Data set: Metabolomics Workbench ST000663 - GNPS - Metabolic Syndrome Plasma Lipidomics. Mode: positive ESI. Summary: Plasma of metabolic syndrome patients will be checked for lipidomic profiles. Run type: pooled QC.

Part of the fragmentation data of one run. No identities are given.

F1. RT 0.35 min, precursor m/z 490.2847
Dominant [> 30 %]	473.2328 314.1574
Intermediate [5–30 %]	229.0718 133.0781 103.0332 89.0561 455.2216 473.1597 177.1009 473.1220

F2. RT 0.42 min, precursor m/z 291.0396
Dominant [> 30 %]	291.0404
Intermediate [5–30 %]	104.9935
Minor [≤ 5 %]	62.9854 192.1196 231.1097 209.0510 203.0766 164.9167 231.0679

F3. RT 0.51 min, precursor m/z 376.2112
Dominant [> 30 %]	376.2084 191.1069 209.1174
Intermediate [5–30 %]	135.0809 358.1797 341.1932 256.9686 161.0980 359.1636 323.2088

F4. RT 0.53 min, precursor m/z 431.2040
Dominant [> 30 %]	431.2076 133.0642 135.0805
Intermediate [5–30 %]	414.1496 371.0507 297.1386 266.0682 414.2065 413.1608 279.1173

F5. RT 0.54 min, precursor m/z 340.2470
Dominant [> 30 %]	323.1293 340.2486 323.1642
Intermediate [5–30 %]	305.1523 305.1225 147.0441 85.0290 203.0696 305.2076 221.0961

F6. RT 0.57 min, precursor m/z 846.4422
Dominant [> 30 %]	415.2102 432.2370
Intermediate [5–30 %]	846.4387 119.0860 281.1383
Minor [≤ 5 %]	135.0807 397.2005 295.1172

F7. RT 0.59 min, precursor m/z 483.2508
Dominant [> 30 %]	483.2479 69.0461
Intermediate [5–30 %]	415.2109 119.0853 423.2206 422.2224 135.0823 423.2017
Minor [≤ 5 %]	283.1757 141.1493

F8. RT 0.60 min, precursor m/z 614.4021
Dominant [> 30 %]	614.4106 200.2015 142.1604
Intermediate [5–30 %]	200.2383 415.2292 199.1291 198.1250 579.2333 314.1481 596.3757

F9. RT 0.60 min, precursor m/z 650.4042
Dominant [> 30 %]	415.2119 219.1731 650.4069 432.2399
Intermediate [5–30 %]	119.0855 281.1418
Minor [≤ 5 %]	236.1618 235.1880 236.1987 135.0774

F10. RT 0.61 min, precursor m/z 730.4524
Dominant [> 30 %]	316.2492 415.2114
Intermediate [5–30 %]	316.1325 432.2419 713.2779
Minor [≤ 5 %]	438.1913 119.0865 417.2260 316.1931 713.2383

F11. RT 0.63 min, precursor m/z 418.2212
Dominant [> 30 %]	418.2205 119.0854 120.0880
Intermediate [5–30 %]	121.0919 256.9686 401.2493 383.1483 135.0803 383.1674
Minor [≤ 5 %]	119.0494

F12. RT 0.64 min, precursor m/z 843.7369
Dominant [> 30 %]	415.2081 416.2123 433.2390 437.1926 432.2359 453.1670 799.4478
Intermediate [5–30 %]	429.2938 411.2980 119.0866

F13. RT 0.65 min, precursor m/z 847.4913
Dominant [> 30 %]	415.2104 416.2148 432.2371 433.2415
Intermediate [5–30 %]	119.0859 281.1385 135.0809 282.1418 120.0891
Minor [≤ 5 %]	295.1180

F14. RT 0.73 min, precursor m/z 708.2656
Dominant [> 30 %]	708.2687 277.0359
Intermediate [5–30 %]	415.2130 119.0859 160.9738 294.0623
Minor [≤ 5 %]	275.0389 276.0410 438.1946 281.1400

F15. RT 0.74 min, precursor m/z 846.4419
Dominant [> 30 %]	415.2108 432.2376
Intermediate [5–30 %]	119.0859 281.1388 846.4407 135.0808
Minor [≤ 5 %]	397.2013 295.1181 413.8855

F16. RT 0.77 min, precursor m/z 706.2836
Dominant [> 30 %]	275.0381 415.2094
Intermediate [5–30 %]	119.0852 292.0625 158.9753
Minor [≤ 5 %]	129.0686 135.0816 437.1909 281.1329

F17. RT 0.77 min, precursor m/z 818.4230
Dominant [> 30 %]	387.1931 415.2106 432.2371 818.4241
Intermediate [5–30 %]	404.2198 331.1308 119.0854 281.1375
Minor [≤ 5 %]	801.3939 135.0806

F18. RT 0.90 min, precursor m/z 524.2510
Dominant [> 30 %]	451.1640
Intermediate [5–30 %]	395.1011 331.1299 387.1928 524.2518 433.1537 377.0913 507.2290
Minor [≤ 5 %]	175.0138

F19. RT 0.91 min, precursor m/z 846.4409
Dominant [> 30 %]	415.2117 432.2378
Intermediate [5–30 %]	846.4426 119.0855 281.1388
Minor [≤ 5 %]	135.0798

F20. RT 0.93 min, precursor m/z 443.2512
Dominant [> 30 %]	443.2559 357.0009 59.0632
Intermediate [5–30 %]	389.3423 119.0851 147.1192 322.9645 163.1085
Minor [≤ 5 %]	190.9877 407.3639

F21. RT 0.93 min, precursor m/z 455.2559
Dominant [> 30 %]	455.2554 438.2375
Intermediate [5–30 %]	119.0854 59.0623 437.2333 120.0910
Minor [≤ 5 %]	346.1292 327.9727 187.1049 127.1128

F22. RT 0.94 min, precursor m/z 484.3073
Dominant [> 30 %]	484.3080 88.1129 431.3544 403.3570
Intermediate [5–30 %]	449.3655 467.3698 413.3453 389.3419
Minor [≤ 5 %]	100.1110 329.2537

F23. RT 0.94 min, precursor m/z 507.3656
Dominant [> 30 %]	507.3662 451.1674
Intermediate [5–30 %]	339.2523 472.3472 331.1340 395.0997
Minor [≤ 5 %]	387.1935 490.2932 490.3483 433.1586

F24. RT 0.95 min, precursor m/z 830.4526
Dominant [> 30 %]	415.2117 416.2412 399.2173 432.2384
Intermediate [5–30 %]	119.0859 830.4571 397.2021 398.2043 175.0586 488.2817

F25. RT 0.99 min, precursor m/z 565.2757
Dominant [> 30 %]	565.2841
Intermediate [5–30 %]	505.3233 548.3038 509.2143 506.2443 505.2967
Minor [≤ 5 %]	523.3271 59.0623 195.0306 407.1831

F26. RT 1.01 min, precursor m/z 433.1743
Dominant [> 30 %]	416.2152 119.0855
Intermediate [5–30 %]	135.0807 415.2085 120.0890 136.0826 282.1435 281.1405
Minor [≤ 5 %]	133.0628 107.0864

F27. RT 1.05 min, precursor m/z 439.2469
Dominant [> 30 %]	119.0869 261.1127 439.2438
Intermediate [5–30 %]	256.9623 149.0207 214.9590 258.9739 133.0633 421.3267 318.9708

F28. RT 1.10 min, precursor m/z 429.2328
Dominant [> 30 %]	429.2266 119.0880
Intermediate [5–30 %]	388.1455 412.2600 149.0922 266.9915
Minor [≤ 5 %]	68.0789

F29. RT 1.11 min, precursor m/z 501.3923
Dominant [> 30 %]	501.3872
Intermediate [5–30 %]	360.2542 415.2092 483.3902 264.1350 59.0636 442.2545 483.2764 442.2801 419.1811

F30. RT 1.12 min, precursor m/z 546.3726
Dominant [> 30 %]	546.3775
Intermediate [5–30 %]	537.8643 529.3635 184.0736 474.7898 529.3887 133.0874 89.0603
Minor [≤ 5 %]	317.2383 177.1142

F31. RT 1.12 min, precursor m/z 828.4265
Dominant [> 30 %]	415.2145 432.2377
Intermediate [5–30 %]	397.2006 119.0873 828.4238 281.1415
Minor [≤ 5 %]	263.1296 414.2287 135.0788

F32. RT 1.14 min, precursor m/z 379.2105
Dominant [> 30 %]	214.9524 258.9669 319.0065 232.9630 149.0234 256.9628 172.9406 379.2059
Intermediate [5–30 %]	100.1105 275.0144

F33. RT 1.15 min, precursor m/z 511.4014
Dominant [> 30 %]	511.4014 494.4005 458.3767 476.3907 398.2094 440.3577 493.3997
Intermediate [5–30 %]	476.3760 493.3274 475.3691

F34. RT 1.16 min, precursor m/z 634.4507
Dominant [> 30 %]	634.4478
Intermediate [5–30 %]	617.4182 494.3300 133.0849 283.1100 299.1340 177.1149 356.1929
Minor [≤ 5 %]	339.1626 625.9125

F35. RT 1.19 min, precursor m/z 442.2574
Dominant [> 30 %]	397.1986 263.1255
Intermediate [5–30 %]	442.2577 119.0863 329.0244 135.0798
Minor [≤ 5 %]	133.0610 85.0268 207.1014 69.0358

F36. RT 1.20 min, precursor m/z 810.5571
Dominant [> 30 %]	810.5571 397.2006
Intermediate [5–30 %]	793.5304 263.1270
Minor [≤ 5 %]	414.2284 291.2327 133.0857

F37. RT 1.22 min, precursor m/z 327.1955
Dominant [> 30 %]	119.0854
Intermediate [5–30 %]	152.0624 147.0786 215.0198 251.0435 228.0895 253.1584 103.0430 98.9835 57.0382

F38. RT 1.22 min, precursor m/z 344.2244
Dominant [> 30 %]	119.0849 327.0786
Intermediate [5–30 %]	327.1969 103.0392 344.2215 207.0987
Minor [≤ 5 %]	215.0271 91.0557 147.0737 57.0364

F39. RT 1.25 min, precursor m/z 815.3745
Dominant [> 30 %]	419.1818
Intermediate [5–30 %]	815.3768 755.2303
Minor [≤ 5 %]	542.3248 520.3300

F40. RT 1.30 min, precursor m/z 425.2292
Dominant [> 30 %]	133.0634 85.0317
Intermediate [5–30 %]	177.1332
Minor [≤ 5 %]	135.0792

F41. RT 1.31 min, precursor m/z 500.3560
Dominant [> 30 %]	483.3387 500.3629 359.2071
Intermediate [5–30 %]	483.1986 415.2172 209.1224 289.2121 245.1922 483.2217 165.0861

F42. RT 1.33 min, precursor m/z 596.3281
Dominant [> 30 %]	596.3365 184.0720
Minor [≤ 5 %]	565.3079 86.0998 579.1785 579.4197 561.1597 132.0454 291.2273 104.1054

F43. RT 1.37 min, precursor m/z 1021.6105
Dominant [> 30 %]	520.3380 1021.6223
Intermediate [5–30 %]	544.3382
Minor [≤ 5 %]	184.0744

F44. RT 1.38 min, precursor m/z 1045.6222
Dominant [> 30 %]	520.3397 544.3373
Intermediate [5–30 %]	526.3438 811.4814
Minor [≤ 5 %]	1039.6729 568.3379 521.3422 527.3448 467.2779 542.3240

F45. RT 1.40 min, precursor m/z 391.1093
Dominant [> 30 %]	225.0596 283.0485 209.0291 223.0632 299.0809 149.0236 207.0318
Intermediate [5–30 %]	149.0466 227.0433 357.0716

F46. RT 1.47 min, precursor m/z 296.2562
Dominant [> 30 %]	149.0231
Intermediate [5–30 %]	279.1685 184.0154 205.0833 166.0086 279.2294 240.0821
Minor [≤ 5 %]	128.0822 88.0749 279.1233

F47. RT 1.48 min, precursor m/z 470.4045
Dominant [> 30 %]	434.3705 416.3615 417.3344
Intermediate [5–30 %]	292.2364 398.3510 435.3428 368.3644 452.3774 389.3463 331.0021

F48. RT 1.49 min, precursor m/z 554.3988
Dominant [> 30 %]	496.3390 184.0724
Intermediate [5–30 %]	519.4011 537.4116
Minor [≤ 5 %]	413.2714 478.3277 125.0004 279.2321 519.1319 483.3925

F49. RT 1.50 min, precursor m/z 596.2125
Dominant [> 30 %]	596.2209 534.2876 195.0424
Intermediate [5–30 %]	523.1013 579.1838 291.2268 132.0433 478.2658 540.1478 579.1617

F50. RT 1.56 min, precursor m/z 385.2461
Dominant [> 30 %]	59.0625 385.2485
Intermediate [5–30 %]	264.9541
Minor [≤ 5 %]	119.0834

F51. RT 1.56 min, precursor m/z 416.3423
Dominant [> 30 %]	399.3005 273.1585 272.1565
Intermediate [5–30 %]	399.2405 133.0875 271.1549 399.3298 121.0648 177.1080 166.0927

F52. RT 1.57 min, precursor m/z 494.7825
Dominant [> 30 %]	441.3443 184.0701 229.0047 440.3553 183.0380
Intermediate [5–30 %]	416.3574 151.1011

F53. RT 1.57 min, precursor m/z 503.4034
Dominant [> 30 %]	486.3499
Intermediate [5–30 %]	360.2073 359.2064 292.2351 133.0860 248.2105 291.2311 165.0904 89.0601 247.2043

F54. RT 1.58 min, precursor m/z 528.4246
Dominant [> 30 %]	528.4230 387.2917 88.1137
Intermediate [5–30 %]	510.3008 511.4004 493.3864 279.2292 104.1085 498.7950 195.1299

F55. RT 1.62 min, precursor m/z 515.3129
Dominant [> 30 %]	515.3140
Intermediate [5–30 %]	478.3304 104.1086
Minor [≤ 5 %]	485.7816 313.2717 478.2557 431.1913 449.2010 419.2554 419.1892

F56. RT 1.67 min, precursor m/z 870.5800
Dominant [> 30 %]	518.3212
Intermediate [5–30 %]	870.5730 810.4895 459.2487 616.2903 544.3364
Minor [≤ 5 %]	496.3396

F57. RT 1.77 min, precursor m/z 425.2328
Dominant [> 30 %]	425.2284 263.1271 135.0782
Intermediate [5–30 %]	291.1645 207.0995
Minor [≤ 5 %]	133.0625

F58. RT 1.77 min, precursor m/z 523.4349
Dominant [> 30 %]	184.0732 505.3471 185.0757
Intermediate [5–30 %]	104.1075 124.9992 105.1107 340.2929
Minor [≤ 5 %]	521.6876 86.0977 446.2732

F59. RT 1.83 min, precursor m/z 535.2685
Dominant [> 30 %]	535.2709
Intermediate [5–30 %]	59.0622 104.1096 476.1594
Minor [≤ 5 %]	518.3965 505.7939 184.0690 492.3521 414.9464 240.1006

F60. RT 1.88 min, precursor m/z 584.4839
Dominant [> 30 %]	549.4549 531.4451 567.4686 584.4806 304.2319 251.2024 549.1418
Intermediate [5–30 %]	407.3210 303.2218 566.4390
